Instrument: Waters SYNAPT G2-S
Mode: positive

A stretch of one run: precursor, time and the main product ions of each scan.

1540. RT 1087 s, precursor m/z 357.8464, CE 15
{127.890, 36.1}
{138.913, 44.4}
{142.949, 50.0}
{150.914, 33.3}
{160.993, 33.3}
{173.033, 40.3}
{176.987, 61.1}
{204.096, 36.1}
{206.903, 56.9}
{212.829, 31.9}
{248.822, 30.6}
{253.825, 84.7}
{254.841, 100.0}
{255.843, 37.5}
{256.850, 70.8}
{263.026, 41.7}
{310.331, 30.6}
{317.803, 58.3}

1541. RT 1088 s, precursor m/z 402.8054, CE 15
{177.161, 38.9}
{194.881, 41.7}
{200.041, 100.0}
{231.951, 41.7}
{233.800, 40.3}
{241.959, 37.5}
{252.845, 40.3}
{258.841, 54.2}
{260.841, 34.7}
{286.793, 41.7}
{288.766, 62.5}
{303.787, 41.7}
{313.825, 45.8}
{343.708, 56.9}
{343.806, 38.9}
{353.272, 47.2}
{383.762, 51.4}
{384.790, 38.9}

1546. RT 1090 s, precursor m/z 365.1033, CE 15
{136.063, 58.6}
{143.037, 100.0}
{175.876, 50.0}
{181.051, 51.7}
{186.908, 48.3}
{190.034, 53.5}
{202.913, 48.3}
{248.820, 44.8}
{258.780, 46.6}
{275.126, 48.3}
{289.839, 62.1}
{295.096, 93.1}
{300.846, 55.2}
{302.857, 55.2}
{309.792, 47.5}
{309.799, 76.6}
{316.902, 51.7}
{349.282, 48.3}

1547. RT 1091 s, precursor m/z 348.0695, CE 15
{132.901, 11.4}
{132.906, 12.8}
{136.060, 49.3}
{138.985, 12.1}
{204.832, 100.0}
{204.945, 9.7}
{205.834, 25.5}
{206.829, 19.3}
{212.868, 10.4}
{222.844, 23.9}
{238.827, 10.4}
{265.829, 18.1}
{266.826, 11.4}
{268.996, 13.4}
{284.795, 12.1}
{287.850, 10.7}
{289.836, 14.1}
{322.817, 10.7}

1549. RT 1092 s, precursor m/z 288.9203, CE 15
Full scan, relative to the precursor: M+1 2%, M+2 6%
{115.141, 71.4}
{132.904, 100.0}
{140.913, 28.6}
{172.864, 67.3}
{184.886, 32.6}
{190.875, 34.7}
{201.889, 44.9}
{203.908, 40.7}
{210.877, 61.2}
{211.881, 57.1}
{212.872, 30.6}
{230.877, 44.9}
{231.864, 38.5}
{246.886, 38.8}
{253.085, 42.8}
{274.891, 75.5}
{285.794, 40.8}

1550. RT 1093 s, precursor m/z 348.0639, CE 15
{114.932, 15.7}
{136.066, 28.1}
{157.895, 23.6}
{198.841, 16.2}
{204.830, 100.0}
{204.837, 48.5}
{205.044, 17.3}
{205.828, 32.9}
{222.841, 32.5}
{224.840, 32.5}
{235.831, 16.8}
{239.920, 22.0}
{248.823, 18.9}
{264.838, 21.0}
{266.832, 54.0}
{277.808, 16.8}
{295.069, 16.8}
{309.796, 16.2}

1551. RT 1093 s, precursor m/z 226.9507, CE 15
{149.903, 46.1}
{149.909, 100.0}
{155.858, 47.4}
{169.905, 43.7}

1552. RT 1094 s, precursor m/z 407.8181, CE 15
{144.869, 23.0}
{144.932, 29.9}
{211.874, 26.1}
{224.915, 62.9}
{231.051, 37.6}
{256.853, 27.6}
{274.840, 26.1}
{275.801, 42.2}
{298.804, 24.6}
{303.917, 38.4}
{304.780, 23.0}
{305.768, 24.6}
{306.864, 22.3}
{320.884, 29.9}
{325.793, 24.7}
{326.799, 100.0}
{339.892, 34.5}
{348.853, 25.3}

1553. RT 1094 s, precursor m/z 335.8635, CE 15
{119.040, 67.9}
{132.903, 100.0}
{136.063, 80.4}
{147.993, 64.3}
{188.840, 67.9}
{189.080, 46.4}
{189.944, 89.3}
{191.846, 62.5}
{193.025, 46.4}
{203.847, 76.8}
{206.818, 60.7}
{221.841, 66.1}
{248.837, 57.1}
{254.843, 58.9}
{273.865, 66.1}
{274.830, 96.4}
{278.833, 50.0}
{281.056, 64.3}

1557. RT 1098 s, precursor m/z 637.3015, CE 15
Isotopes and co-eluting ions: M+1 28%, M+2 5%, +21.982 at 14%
{132.133, 61.4}
{221.854, 59.1}
{274.173, 100.0}
{278.052, 65.9}
{279.870, 68.2}
{336.782, 52.3}
{371.980, 100.0}
{418.768, 81.8}
{439.736, 90.9}
{440.759, 50.0}
{482.355, 59.1}
{482.739, 68.2}
{498.976, 65.9}
{526.733, 56.8}
{526.774, 63.6}
{553.740, 50.0}
{595.749, 50.0}
{601.846, 50.0}

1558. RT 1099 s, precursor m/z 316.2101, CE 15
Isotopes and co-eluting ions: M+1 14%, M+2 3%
{144.917, 37.9}
{172.862, 34.8}
{173.833, 45.5}
{174.130, 39.4}
{180.895, 45.5}
{221.134, 33.3}
{226.896, 30.3}
{232.837, 37.9}
{233.838, 40.9}
{236.846, 72.7}
{240.852, 100.0}
{244.074, 69.7}
{248.836, 48.5}
{255.811, 39.4}
{272.906, 39.4}
{278.861, 41.0}
{280.865, 33.3}
{295.832, 34.8}

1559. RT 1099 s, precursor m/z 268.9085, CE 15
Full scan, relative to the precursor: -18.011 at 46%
{108.962, 27.3}
{124.946, 32.7}
{136.891, 56.3}
{144.009, 100.0}
{189.869, 22.3}
{189.873, 45.6}
{192.867, 43.6}
{192.875, 34.5}
{194.922, 56.3}
{194.956, 50.9}
{209.875, 49.1}
{210.885, 85.4}
{212.871, 94.5}
{215.176, 32.7}
{226.042, 27.3}

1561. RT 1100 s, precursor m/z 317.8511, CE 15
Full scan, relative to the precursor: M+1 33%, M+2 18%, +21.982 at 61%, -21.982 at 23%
{156.889, 39.3}
{172.860, 39.3}
{186.914, 100.0}
{189.829, 46.4}
{204.864, 51.8}
{213.845, 37.5}
{214.882, 46.4}
{219.115, 46.4}
{225.827, 57.1}
{235.107, 76.8}
{240.150, 46.4}
{252.859, 46.4}
{256.850, 80.4}
{257.855, 39.3}
{258.894, 69.6}
{279.041, 58.9}
{293.872, 39.3}
{301.810, 39.3}

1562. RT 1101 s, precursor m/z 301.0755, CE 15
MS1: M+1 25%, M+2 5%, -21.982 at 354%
{128.870, 43.5}
{129.845, 37.0}
{137.095, 41.3}
{153.881, 36.6}
{167.894, 54.3}
{172.864, 100.0}
{192.822, 50.0}
{192.840, 41.3}
{216.895, 45.7}
{218.896, 43.5}
{221.839, 34.8}
{235.278, 56.5}
{238.888, 49.7}
{258.830, 56.5}
{258.902, 37.0}
{259.833, 45.7}
{265.810, 60.9}
{266.841, 37.0}

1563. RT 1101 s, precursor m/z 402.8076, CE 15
{193.862, 41.0}
{198.940, 41.0}
{206.876, 50.8}
{211.223, 63.9}
{242.796, 49.2}
{251.805, 75.4}
{257.850, 42.6}
{259.280, 52.4}
{265.783, 39.4}
{282.814, 100.0}
{283.114, 39.4}
{288.881, 41.0}
{301.793, 47.5}
{307.021, 47.5}
{320.750, 70.6}
{320.758, 51.5}
{346.796, 82.0}
{358.816, 42.6}

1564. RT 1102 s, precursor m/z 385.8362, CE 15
{140.928, 48.6}
{175.065, 48.6}
{176.070, 82.9}
{214.862, 47.1}
{247.920, 42.8}
{250.987, 58.6}
{252.814, 45.7}
{254.838, 87.6}
{256.847, 100.0}
{280.811, 50.0}
{282.772, 62.8}
{286.905, 44.3}
{298.801, 55.7}
{301.831, 42.8}
{324.812, 44.3}
{325.835, 74.3}
{329.798, 55.7}
{339.834, 58.6}

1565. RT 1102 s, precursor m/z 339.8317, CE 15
{120.055, 61.5}
{123.988, 49.1}
{158.939, 44.4}
{188.909, 56.4}
{189.833, 47.8}
{192.884, 58.1}
{204.834, 64.9}
{205.841, 49.5}
{221.857, 49.5}
{232.837, 51.3}
{247.876, 68.3}
{260.802, 63.2}
{263.850, 59.8}
{280.755, 47.8}
{280.834, 49.5}
{289.839, 100.0}
{294.211, 53.0}
{294.869, 59.8}

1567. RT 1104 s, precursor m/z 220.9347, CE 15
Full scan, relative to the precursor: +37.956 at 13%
{129.920, 100.0}
{142.417, 29.2}
{144.025, 39.6}
{150.914, 68.8}
{173.376, 47.9}

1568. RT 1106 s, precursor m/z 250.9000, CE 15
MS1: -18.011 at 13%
{132.905, 62.1}
{133.913, 100.0}
{134.894, 78.3}
{169.931, 68.9}
{172.858, 51.7}
{227.021, 65.5}

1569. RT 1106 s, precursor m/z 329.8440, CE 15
{116.965, 74.4}
{136.061, 76.7}
{174.872, 67.4}
{175.847, 65.0}
{202.043, 60.4}
{230.844, 86.0}
{232.826, 93.9}
{234.856, 58.2}
{240.874, 79.1}
{246.886, 93.0}
{248.155, 72.1}
{258.879, 58.2}
{267.840, 83.7}
{270.847, 95.4}
{271.829, 62.8}
{274.840, 89.2}
{274.851, 72.1}
{287.854, 100.0}

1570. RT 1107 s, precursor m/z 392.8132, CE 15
{156.889, 100.0}
{199.096, 43.4}
{200.939, 36.1}
{214.837, 39.8}
{242.917, 66.3}
{264.869, 36.7}
{265.326, 38.5}
{274.849, 36.1}
{276.807, 51.8}
{278.803, 43.4}
{288.769, 79.5}
{294.791, 79.5}
{306.819, 45.8}
{316.793, 63.9}
{347.827, 39.8}
{350.889, 37.4}
{373.276, 61.4}
{376.245, 44.6}

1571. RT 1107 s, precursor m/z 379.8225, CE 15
{148.908, 81.4}
{198.085, 95.4}
{218.824, 67.4}
{227.814, 53.5}
{237.117, 72.1}
{244.811, 55.8}
{256.847, 76.8}
{261.887, 62.8}
{277.823, 100.0}
{290.862, 58.2}
{298.836, 83.7}
{310.809, 81.4}
{317.808, 62.8}
{317.853, 82.7}
{318.812, 54.2}
{332.890, 100.0}
{342.836, 69.8}
{376.981, 67.4}

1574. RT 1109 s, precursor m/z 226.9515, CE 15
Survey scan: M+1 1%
{156.891, 96.5}
{170.096, 100.0}

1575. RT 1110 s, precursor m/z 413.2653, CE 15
{136.064, 51.8}
{204.831, 58.0}
{204.836, 49.1}
{232.888, 66.1}
{261.777, 50.0}
{264.795, 75.0}
{276.762, 48.2}
{283.818, 71.4}
{292.758, 48.2}
{300.833, 91.1}
{306.786, 50.0}
{327.803, 100.0}
{337.754, 57.1}
{350.766, 50.0}
{355.801, 75.0}
{362.306, 60.7}
{368.747, 51.8}
{413.264, 60.7}

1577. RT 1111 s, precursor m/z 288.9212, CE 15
{116.930, 40.0}
{118.922, 100.0}
{134.107, 38.5}
{158.868, 40.0}
{194.857, 35.4}
{195.004, 64.6}
{197.859, 43.1}
{202.917, 40.0}
{209.864, 46.1}
{210.847, 46.1}
{210.873, 56.2}
{210.879, 43.0}
{212.017, 43.1}
{213.868, 38.5}
{214.876, 81.5}
{215.847, 61.5}
{229.872, 50.8}
{254.839, 36.9}

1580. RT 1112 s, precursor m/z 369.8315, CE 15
{113.977, 53.3}
{140.911, 53.3}
{156.892, 75.5}
{158.049, 57.8}
{191.846, 62.2}
{202.902, 60.0}
{209.866, 48.9}
{214.828, 71.1}
{262.787, 82.2}
{267.888, 51.1}
{278.851, 51.1}
{289.680, 64.5}
{293.807, 100.0}
{294.013, 73.3}
{309.803, 53.3}
{310.797, 53.3}
{324.834, 53.3}
{329.799, 55.6}

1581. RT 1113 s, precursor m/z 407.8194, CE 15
{136.179, 51.4}
{232.904, 50.0}
{264.807, 56.9}
{265.789, 42.0}
{274.811, 44.4}
{281.863, 75.0}
{283.937, 58.3}
{287.756, 43.1}
{296.749, 38.9}
{298.805, 100.0}
{300.803, 44.4}
{329.804, 47.2}
{340.804, 86.1}
{358.818, 50.0}
{363.823, 61.1}
{366.822, 44.4}
{392.815, 38.9}
{404.206, 41.7}

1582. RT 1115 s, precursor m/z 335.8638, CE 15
{117.907, 50.6}
{124.991, 50.8}
{128.894, 66.5}
{147.937, 36.5}
{157.898, 46.0}
{168.219, 41.3}
{171.858, 65.1}
{175.003, 54.0}
{189.866, 60.3}
{208.834, 42.8}
{236.865, 73.0}
{251.099, 100.0}
{255.843, 34.9}
{260.950, 38.1}
{287.315, 73.0}
{297.762, 39.7}
{303.850, 42.8}
{318.852, 47.6}

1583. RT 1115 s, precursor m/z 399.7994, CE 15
{136.005, 48.2}
{154.942, 73.3}
{232.877, 48.3}
{234.731, 36.7}
{249.796, 60.0}
{249.839, 71.7}
{254.087, 41.7}
{256.845, 48.3}
{271.167, 45.0}
{278.835, 51.7}
{286.042, 50.0}
{286.764, 40.0}
{293.823, 53.3}
{340.866, 50.0}
{341.841, 100.0}
{355.804, 38.3}
{357.796, 38.3}
{365.123, 66.7}

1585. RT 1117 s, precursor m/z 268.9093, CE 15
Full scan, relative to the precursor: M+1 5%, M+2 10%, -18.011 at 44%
{110.980, 64.4}
{127.888, 91.7}
{161.961, 72.8}
{171.860, 70.8}
{187.851, 41.7}
{192.872, 72.9}
{206.112, 39.6}
{206.849, 33.3}
{209.866, 58.1}
{209.871, 60.6}
{224.849, 29.2}
{227.889, 29.2}
{228.889, 75.0}
{252.949, 100.0}

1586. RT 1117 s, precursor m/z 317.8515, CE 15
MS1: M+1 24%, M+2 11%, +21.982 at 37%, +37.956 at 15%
{116.931, 45.3}
{127.867, 28.8}
{129.892, 42.4}
{131.073, 28.8}
{144.927, 33.3}
{171.851, 37.9}
{182.963, 30.3}
{187.943, 30.3}
{211.847, 30.3}
{214.847, 31.8}
{215.825, 30.0}
{218.850, 31.7}
{231.876, 31.8}
{234.862, 43.9}
{254.857, 100.0}
{273.882, 39.4}
{278.858, 36.4}
{285.855, 47.0}

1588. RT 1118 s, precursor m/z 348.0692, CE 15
{136.063, 94.8}
{140.974, 18.1}
{162.939, 21.9}
{204.832, 100.0}
{211.855, 31.8}
{222.845, 31.1}
{238.834, 17.5}
{242.791, 21.4}
{248.823, 53.2}
{250.831, 18.6}
{253.850, 17.5}
{258.830, 31.2}
{266.835, 31.6}
{267.852, 32.3}
{285.829, 24.7}
{291.849, 19.7}
{309.029, 24.1}
{329.836, 20.3}

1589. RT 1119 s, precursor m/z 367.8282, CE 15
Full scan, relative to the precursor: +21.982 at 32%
{127.989, 45.6}
{136.067, 48.9}
{140.920, 39.4}
{161.867, 47.5}
{164.928, 39.4}
{186.909, 47.5}
{190.862, 49.2}
{191.852, 80.3}
{227.787, 100.0}
{239.786, 39.4}
{249.837, 47.5}
{265.810, 59.3}
{282.798, 41.0}
{291.850, 90.2}
{295.820, 47.5}
{300.809, 60.6}
{307.847, 75.4}
{353.163, 47.5}

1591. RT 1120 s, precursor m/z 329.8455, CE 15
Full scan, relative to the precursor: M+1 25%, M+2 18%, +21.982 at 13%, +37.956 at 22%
{112.923, 25.8}
{144.933, 27.8}
{152.904, 23.8}
{175.853, 38.6}
{176.902, 73.3}
{196.891, 27.4}
{212.875, 29.7}
{231.834, 22.8}
{233.831, 32.7}
{240.879, 38.6}
{241.853, 30.7}
{243.868, 25.8}
{249.838, 45.0}
{270.841, 100.0}
{271.848, 24.8}
{287.857, 30.7}
{289.844, 26.8}
{289.866, 27.8}

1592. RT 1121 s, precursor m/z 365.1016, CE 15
{136.064, 66.7}
{150.976, 72.0}
{164.056, 61.3}
{175.037, 42.7}
{184.829, 50.7}
{206.835, 62.6}
{208.888, 36.0}
{233.852, 34.7}
{261.855, 37.3}
{283.799, 100.0}
{287.842, 50.6}
{287.849, 35.4}
{288.846, 48.0}
{290.838, 36.0}
{291.830, 45.3}
{302.850, 37.3}
{325.888, 54.7}
{348.911, 46.7}

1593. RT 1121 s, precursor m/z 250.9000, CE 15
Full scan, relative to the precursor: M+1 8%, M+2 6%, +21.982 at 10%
{162.912, 100.0}
{181.099, 80.0}

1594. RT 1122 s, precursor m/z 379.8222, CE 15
{114.982, 64.0}
{164.919, 78.0}
{167.993, 72.0}
{204.832, 76.0}
{227.814, 74.9}
{228.824, 88.0}
{244.816, 48.0}
{245.822, 64.0}
{246.890, 80.0}
{270.811, 60.0}
{292.833, 68.0}
{296.818, 82.0}
{301.812, 78.0}
{307.307, 58.0}
{312.911, 88.0}
{314.836, 64.0}
{317.812, 100.0}
{345.828, 50.0}

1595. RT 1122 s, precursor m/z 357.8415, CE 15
{144.932, 54.1}
{162.908, 44.4}
{191.851, 57.1}
{210.839, 46.0}
{222.134, 46.0}
{224.751, 79.3}
{224.910, 100.0}
{230.857, 44.4}
{248.829, 82.5}
{249.879, 57.1}
{254.844, 47.6}
{276.836, 54.0}
{277.835, 71.4}
{279.825, 69.8}
{294.803, 46.0}
{295.854, 55.5}
{299.795, 46.0}
{299.830, 49.2}

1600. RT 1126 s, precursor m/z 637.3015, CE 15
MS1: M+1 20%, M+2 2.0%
{168.935, 55.5}
{175.225, 50.8}
{298.739, 42.6}
{309.890, 63.9}
{364.912, 44.3}
{374.787, 62.3}
{376.777, 45.9}
{382.736, 49.2}
{418.738, 42.6}
{433.695, 54.1}
{451.674, 49.2}
{478.766, 62.3}
{488.214, 42.6}
{499.782, 100.0}
{526.883, 63.9}
{571.035, 62.3}
{607.005, 44.3}
{620.339, 50.8}

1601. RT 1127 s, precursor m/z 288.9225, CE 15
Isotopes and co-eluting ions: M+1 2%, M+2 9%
{118.942, 29.9}
{128.871, 23.1}
{130.896, 19.6}
{132.901, 20.7}
{145.870, 17.3}
{157.066, 29.9}
{164.949, 42.6}
{181.860, 25.3}
{184.904, 28.8}
{186.881, 21.9}
{203.896, 27.6}
{211.876, 23.0}
{214.827, 26.5}
{229.871, 100.0}
{229.879, 41.7}
{230.835, 29.9}
{230.864, 24.2}
{253.830, 26.5}

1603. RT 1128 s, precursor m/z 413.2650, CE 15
{148.118, 47.7}
{198.785, 46.1}
{226.976, 63.1}
{254.847, 70.6}
{259.282, 50.8}
{260.013, 100.0}
{264.783, 49.2}
{265.810, 63.1}
{266.018, 44.6}
{267.809, 67.7}
{279.812, 55.4}
{283.821, 84.6}
{291.164, 63.1}
{322.997, 61.5}
{328.793, 44.6}
{349.760, 83.1}
{373.816, 67.7}
{413.268, 65.3}

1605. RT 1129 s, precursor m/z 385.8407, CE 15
{127.888, 37.3}
{149.918, 36.0}
{151.136, 34.7}
{255.848, 42.7}
{264.799, 38.7}
{265.797, 36.0}
{266.789, 40.7}
{272.847, 36.0}
{275.863, 60.0}
{279.840, 38.7}
{286.790, 45.3}
{300.814, 61.2}
{302.838, 45.3}
{309.827, 88.0}
{323.831, 52.0}
{329.800, 100.0}
{332.780, 46.7}
{340.846, 36.0}

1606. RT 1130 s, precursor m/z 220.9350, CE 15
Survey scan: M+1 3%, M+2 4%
{120.055, 83.3}
{151.404, 100.0}
{186.260, 77.7}

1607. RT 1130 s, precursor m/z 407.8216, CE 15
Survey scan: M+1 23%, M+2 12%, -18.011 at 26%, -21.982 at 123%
{116.034, 42.8}
{131.083, 31.2}
{142.949, 23.2}
{147.022, 25.9}
{171.872, 26.8}
{172.866, 25.0}
{191.086, 25.9}
{206.895, 26.8}
{244.820, 22.3}
{259.852, 20.5}
{264.800, 100.0}
{273.830, 20.6}
{275.837, 25.0}
{277.779, 21.4}
{296.828, 43.3}
{322.836, 36.6}
{341.116, 25.9}
{355.805, 30.3}

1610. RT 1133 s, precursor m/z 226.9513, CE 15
{151.037, 68.0}
{152.928, 84.6}
{162.036, 100.0}
{173.997, 57.7}

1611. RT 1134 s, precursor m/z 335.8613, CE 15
{109.970, 55.6}
{172.868, 100.0}
{178.902, 72.2}
{178.913, 88.9}
{188.027, 53.7}
{190.832, 66.7}
{202.773, 74.1}
{204.835, 68.5}
{206.900, 62.9}
{209.873, 57.4}
{217.849, 62.9}
{224.909, 57.2}
{224.915, 98.3}
{253.826, 55.6}
{255.850, 55.6}
{278.792, 59.3}
{309.084, 59.3}
{312.050, 51.9}

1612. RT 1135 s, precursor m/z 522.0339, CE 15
{136.064, 83.9}
{137.059, 50.0}
{184.890, 53.8}
{240.875, 100.0}
{254.845, 78.6}
{319.759, 64.3}
{320.864, 62.5}
{339.834, 50.0}
{342.852, 51.8}
{343.733, 76.8}
{344.817, 66.1}
{357.838, 51.8}
{391.776, 66.1}
{419.740, 91.1}
{431.763, 66.1}
{456.754, 50.0}
{465.781, 55.4}
{489.727, 64.3}

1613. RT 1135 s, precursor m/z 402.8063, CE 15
{105.973, 89.4}
{114.916, 85.1}
{132.906, 74.5}
{134.998, 100.0}
{240.882, 46.8}
{248.922, 51.1}
{250.802, 55.3}
{251.814, 55.3}
{265.806, 61.7}
{266.801, 50.9}
{267.787, 51.1}
{272.862, 46.8}
{280.814, 61.7}
{282.811, 77.8}
{283.796, 83.0}
{293.128, 53.2}
{310.254, 61.7}
{314.390, 72.4}

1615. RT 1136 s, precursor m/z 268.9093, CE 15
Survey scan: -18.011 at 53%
{102.926, 48.4}
{132.906, 58.1}
{136.881, 73.0}
{136.907, 90.3}
{182.936, 61.3}
{183.114, 100.0}
{184.110, 83.9}
{198.856, 58.1}
{222.922, 45.2}
{233.862, 70.9}
{233.872, 61.3}

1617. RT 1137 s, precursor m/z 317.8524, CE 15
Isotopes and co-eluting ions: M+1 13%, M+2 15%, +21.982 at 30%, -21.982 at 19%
{116.872, 63.3}
{152.906, 40.0}
{162.880, 34.9}
{171.877, 33.6}
{175.832, 45.2}
{183.857, 23.2}
{184.888, 27.1}
{210.861, 28.4}
{214.930, 31.0}
{215.820, 100.0}
{234.872, 25.8}
{246.152, 29.7}
{261.848, 40.0}
{262.773, 41.3}
{278.858, 51.7}
{286.786, 31.0}
{294.228, 37.4}
{299.837, 43.9}

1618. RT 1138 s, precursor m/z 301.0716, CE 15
{128.880, 48.8}
{136.118, 79.1}
{144.862, 48.8}
{154.891, 51.2}
{159.100, 46.4}
{172.861, 48.8}
{210.119, 46.2}
{210.854, 76.8}
{211.865, 55.8}
{211.903, 53.5}
{212.150, 67.4}
{214.834, 48.8}
{218.763, 72.1}
{232.870, 65.1}
{236.846, 48.8}
{239.872, 46.4}
{240.889, 46.5}
{265.832, 100.0}

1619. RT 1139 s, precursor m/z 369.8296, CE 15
{192.891, 100.0}
{202.828, 47.5}
{206.046, 52.5}
{207.206, 40.7}
{219.047, 40.7}
{225.962, 47.5}
{241.785, 44.1}
{244.789, 69.5}
{247.835, 40.7}
{248.809, 40.7}
{263.799, 42.4}
{264.803, 64.4}
{276.828, 49.1}
{288.859, 50.8}
{289.810, 49.1}
{293.805, 52.5}
{312.850, 39.0}
{314.823, 86.4}

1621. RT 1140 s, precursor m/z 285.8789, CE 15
{119.959, 8.6}
{132.905, 24.2}
{175.859, 13.0}
{180.859, 11.2}
{192.869, 27.1}
{209.871, 100.0}
{209.878, 31.6}
{210.886, 19.3}
{212.871, 35.7}
{227.886, 38.0}
{228.880, 24.2}
{228.892, 13.0}
{229.894, 13.8}
{229.902, 8.6}
{230.773, 8.6}
{245.891, 13.0}
{266.841, 9.7}
{280.135, 8.9}

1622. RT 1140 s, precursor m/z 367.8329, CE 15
{120.041, 57.5}
{143.083, 28.8}
{178.906, 67.5}
{191.039, 35.0}
{204.835, 38.7}
{217.856, 28.8}
{218.872, 55.0}
{243.132, 27.5}
{243.836, 100.0}
{247.941, 30.0}
{278.810, 30.0}
{290.832, 27.5}
{290.843, 55.0}
{292.863, 47.5}
{294.785, 57.5}
{307.832, 48.8}
{351.171, 47.5}
{354.301, 27.5}

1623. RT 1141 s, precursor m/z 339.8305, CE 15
{123.897, 91.7}
{140.962, 72.9}
{161.018, 100.0}
{169.119, 95.8}
{189.892, 62.5}
{196.871, 58.3}
{197.893, 70.8}
{199.967, 60.4}
{204.885, 45.8}
{206.897, 52.1}
{210.812, 60.4}
{211.042, 60.4}
{225.844, 79.2}
{233.844, 89.6}
{244.197, 60.4}
{252.839, 47.9}
{294.840, 93.8}
{326.971, 58.3}

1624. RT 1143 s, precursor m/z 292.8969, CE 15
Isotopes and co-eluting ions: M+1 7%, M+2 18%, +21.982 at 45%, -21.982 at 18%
{116.019, 94.6}
{132.906, 41.0}
{142.890, 48.7}
{150.914, 84.6}
{168.791, 43.6}
{169.053, 38.5}
{175.011, 47.8}
{180.924, 74.4}
{190.856, 43.6}
{209.869, 100.0}
{214.827, 41.0}
{218.858, 87.2}
{228.889, 51.3}
{232.833, 53.9}
{248.895, 46.1}
{252.060, 53.9}
{253.121, 35.9}
{255.881, 48.7}

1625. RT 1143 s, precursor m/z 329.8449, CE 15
{140.917, 57.0}
{158.929, 70.7}
{173.223, 53.3}
{188.044, 52.1}
{207.838, 53.3}
{212.817, 42.1}
{213.149, 57.0}
{218.840, 43.4}
{230.831, 48.3}
{249.834, 48.3}
{250.838, 100.0}
{269.842, 52.6}
{272.912, 40.9}
{287.851, 52.8}
{287.864, 94.2}
{290.855, 42.1}
{293.830, 43.4}
{309.793, 43.4}

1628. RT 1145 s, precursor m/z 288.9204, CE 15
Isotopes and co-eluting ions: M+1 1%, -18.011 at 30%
{105.068, 28.0}
{128.872, 18.7}
{132.902, 24.9}
{172.861, 17.1}
{210.871, 100.0}
{210.876, 36.4}
{211.865, 23.2}
{211.871, 16.0}
{213.867, 21.0}
{214.834, 17.1}
{218.887, 27.2}
{219.252, 18.7}
{231.839, 20.2}
{253.848, 15.6}
{271.941, 14.8}
{272.932, 14.8}
{274.864, 16.3}
{276.117, 17.9}

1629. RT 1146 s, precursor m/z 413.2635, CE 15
{205.829, 44.3}
{218.821, 54.3}
{240.879, 52.9}
{260.770, 52.9}
{265.794, 47.1}
{265.810, 57.1}
{296.842, 44.2}
{307.797, 55.7}
{309.794, 100.0}
{312.815, 52.9}
{326.801, 52.9}
{351.376, 48.6}
{357.758, 60.0}
{358.804, 47.1}
{373.796, 45.7}
{378.775, 51.4}
{386.856, 55.7}
{413.260, 72.9}

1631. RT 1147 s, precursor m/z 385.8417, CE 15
{136.936, 60.4}
{160.917, 54.7}
{184.890, 77.3}
{220.833, 49.0}
{224.791, 83.0}
{254.837, 58.5}
{254.846, 56.6}
{256.847, 56.6}
{274.850, 81.2}
{276.320, 60.4}
{295.860, 96.2}
{306.790, 100.0}
{306.814, 52.8}
{312.827, 86.8}
{324.841, 54.7}
{330.809, 81.2}
{340.837, 54.7}
{350.837, 77.3}
